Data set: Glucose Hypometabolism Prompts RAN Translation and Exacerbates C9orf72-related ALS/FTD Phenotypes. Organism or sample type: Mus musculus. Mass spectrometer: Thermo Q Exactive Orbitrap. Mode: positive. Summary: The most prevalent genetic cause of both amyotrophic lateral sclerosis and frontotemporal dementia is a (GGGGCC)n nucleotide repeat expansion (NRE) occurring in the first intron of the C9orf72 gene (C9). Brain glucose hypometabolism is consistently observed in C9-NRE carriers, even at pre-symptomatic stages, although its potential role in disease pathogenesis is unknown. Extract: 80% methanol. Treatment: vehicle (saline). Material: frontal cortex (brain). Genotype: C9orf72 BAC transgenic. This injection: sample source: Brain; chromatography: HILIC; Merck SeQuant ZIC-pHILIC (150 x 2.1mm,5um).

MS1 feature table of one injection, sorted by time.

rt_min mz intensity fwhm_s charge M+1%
8.80 151.086 4.9e4 43 - -
8.80 280.048 4.5e4 9 - -
8.80 126.091 3.8e4 42 - -
8.80 156.102 3.7e4 38 - -
8.80 226.091 3.1e4 20 - -
8.80 266.075 2.8e4 5 - -
8.80 117.074 2.7e4 38 - -
8.80 291.069 2.6e4 15 - -
8.80 354.284 2.6e4 21 - -
8.82 84.081 2.8e5 6 - -
8.82 146.165 1.7e5 39 - -
8.82 167.048 1.3e5 135 - -
8.82 183.073 8.0e4 10 - -
8.82 153.102 4.4e4 29 - -
8.82 131.118 4.0e4 39 - -
8.82 308.047 3.4e4 11 - -
8.82 124.024 3.1e4 27 - -
8.82 167.012 3.0e4 14 - -
8.82 233.149 2.6e4 14 - -
8.85 95.060 4.3e5 11 - -
8.85 241.049 4.2e5 134 1 8
8.85 100.112 2.9e5 16 - -
8.85 244.094 1.6e5 11 - -
8.85 304.174 1.4e5 14 1 19
8.85 357.212 1.0e5 16 - -
8.85 97.076 6.3e4 52 - -
8.85 247.003 3.9e4 49 - -
8.85 157.133 3.5e4 38 - -
8.85 162.089 3.2e4 10 - -
8.85 163.125 2.9e4 8 - -
8.85 111.091 2.7e4 36 - -
8.85 192.024 2.3e4 5 - -
8.85 208.039 2.3e4 6 - -
8.85 160.180 2.3e4 13 - -
8.87 134.081 2.2e5 13 - -
8.87 143.081 1.2e5 18 - -
8.87 115.086 1.0e5 32 - -
8.87 246.144 5.4e4 14 - -
8.87 257.124 4.6e4 15 - -
8.87 191.102 4.5e4 10 - -
